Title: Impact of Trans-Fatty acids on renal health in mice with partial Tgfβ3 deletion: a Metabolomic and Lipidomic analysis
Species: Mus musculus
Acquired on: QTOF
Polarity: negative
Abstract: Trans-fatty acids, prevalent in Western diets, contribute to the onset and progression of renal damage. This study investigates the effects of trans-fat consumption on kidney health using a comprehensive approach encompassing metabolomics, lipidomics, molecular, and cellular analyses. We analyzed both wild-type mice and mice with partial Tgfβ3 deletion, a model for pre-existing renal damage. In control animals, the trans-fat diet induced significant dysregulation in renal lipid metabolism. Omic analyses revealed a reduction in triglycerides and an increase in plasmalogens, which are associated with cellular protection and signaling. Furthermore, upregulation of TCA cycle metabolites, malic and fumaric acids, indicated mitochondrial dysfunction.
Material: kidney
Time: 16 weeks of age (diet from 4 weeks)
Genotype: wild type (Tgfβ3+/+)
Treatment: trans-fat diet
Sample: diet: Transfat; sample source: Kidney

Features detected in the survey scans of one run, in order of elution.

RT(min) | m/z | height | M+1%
33.54 | 89.918 | 1.3e3 | -
33.54 | 375.843 | 1.3e3 | -
33.54 | 246.886 | 1.2e3 | -
33.54 | 302.926 | 1.2e3 | -
33.54 | 457.789 | 1.2e3 | -
33.54 | 597.738 | 1.1e3 | -
33.54 | 724.952 | 1.1e3 | -
33.55 | 745.955 | 2.8e3 | -
33.55 | 258.984 | 2.7e3 | -
33.55 | 366.907 | 2.7e3 | -
33.55 | 215.867 | 2.4e3 | -
33.55 | 171.876 | 2.3e3 | -
33.55 | 420.844 | 2.3e3 | -
33.55 | 208.984 | 2.1e3 | -
33.55 | 204.893 | 2.0e3 | -
33.55 | 406.862 | 1.9e3 | -
33.55 | 88.934 | 1.8e3 | -
33.55 | 344.869 | 1.8e3 | -
33.55 | 456.796 | 1.8e3 | -
33.55 | 378.980 | 1.6e3 | -
33.55 | 372.974 | 1.5e3 | -
33.55 | 378.081 | 1.5e3 | -
33.55 | 306.861 | 1.4e3 | -
33.55 | 214.925 | 1.4e3 | -
33.55 | 124.928 | 1.3e3 | -
33.55 | 87.925 | 1.3e3 | -
33.55 | 134.915 | 1.2e3 | -
33.55 | 368.051 | 1.2e3 | -
33.55 | 824.945 | 1.1e3 | -
33.55 | 178.815 | 1.0e3 | -
33.57 | 244.984 | 2.9e3 | -
33.57 | 1019.957 | 2.1e3 | -
33.57 | 213.916 | 2.0e3 | -
33.57 | 322.978 | 1.5e3 | -
33.57 | 243.891 | 1.5e3 | -
33.57 | 550.973 | 1.4e3 | -
33.57 | 888.936 | 1.1e3 | -
33.59 | 123.902 | 3.3e3 | -
33.59 | 240.855 | 2.9e3 | -
33.59 | 203.889 | 2.6e3 | -
33.59 | 168.990 | 2.5e3 | -
33.59 | 124.890 | 2.5e3 | -
33.59 | 189.859 | 2.4e3 | -
33.59 | 128.899 | 2.3e3 | -
33.59 | 107.907 | 2.2e3 | -
33.59 | 197.890 | 2.1e3 | -
33.59 | 153.900 | 2.0e3 | -
33.59 | 650.966 | 2.0e3 | -
33.59 | 328.842 | 2.0e3 | -
33.59 | 270.864 | 1.8e3 | -
33.59 | 201.894 | 1.8e3 | -
33.59 | 184.922 | 1.7e3 | -
33.59 | 139.007 | 1.5e3 | -
33.59 | 198.892 | 1.5e3 | -
33.59 | 200.990 | 1.5e3 | -
33.59 | 109.904 | 1.5e3 | -
33.60 | 182.917 | 3.1e3 | -
33.60 | 255.941 | 2.8e3 | -
33.60 | 367.919 | 2.7e3 | -
33.60 | 227.913 | 2.6e3 | -
33.60 | 235.859 | 2.5e3 | -
33.60 | 137.901 | 2.4e3 | -
33.60 | 297.827 | 2.2e3 | -
33.60 | 226.922 | 2.0e3 | -
33.60 | 397.227 | 2.0e3 | -
33.60 | 95.952 | 1.9e3 | -
33.60 | 247.878 | 1.9e3 | -
33.60 | 337.206 | 1.7e3 | -
33.60 | 94.981 | 1.5e3 | -
33.60 | 142.877 | 1.4e3 | -
33.60 | 345.960 | 1.4e3 | -
33.60 | 838.940 | 1.2e3 | -
33.60 | 120.899 | 1.2e3 | -
33.60 | 234.867 | 1.2e3 | -
33.60 | 228.919 | 1.1e3 | -
33.60 | 196.913 | 1.1e3 | -
33.62 | 199.899 | 3.1e3 | -
33.62 | 447.975 | 2.6e3 | -
33.62 | 376.950 | 2.0e3 | -
33.62 | 371.958 | 1.4e3 | -
33.62 | 208.839 | 1.2e3 | -
33.62 | 321.902 | 1.2e3 | -
33.62 | 198.908 | 1.2e3 | -
33.62 | 210.891 | 1.1e3 | -
33.62 | 433.974 | 1.0e3 | -
33.64 | 451.970 | 1.6e3 | -
33.64 | 377.949 | 1.5e3 | -
33.64 | 218.984 | 1.4e3 | -
33.64 | 303.929 | 1.3e3 | -
33.64 | 449.971 | 1.2e3 | -
33.64 | 179.929 | 1.0e3 | -
33.65 | 114.949 | 3.2e3 | -
33.65 | 426.969 | 2.7e3 | -
33.65 | 400.973 | 1.3e3 | -
33.65 | 381.232 | 1.1e3 | -
33.65 | 323.128 | 1.1e3 | -
33.65 | 158.887 | 1.1e3 | -
33.65 | 556.738 | 9.6e2 | -
33.67 | 451.806 | 1.6e3 | -
33.67 | 262.912 | 1.4e3 | -
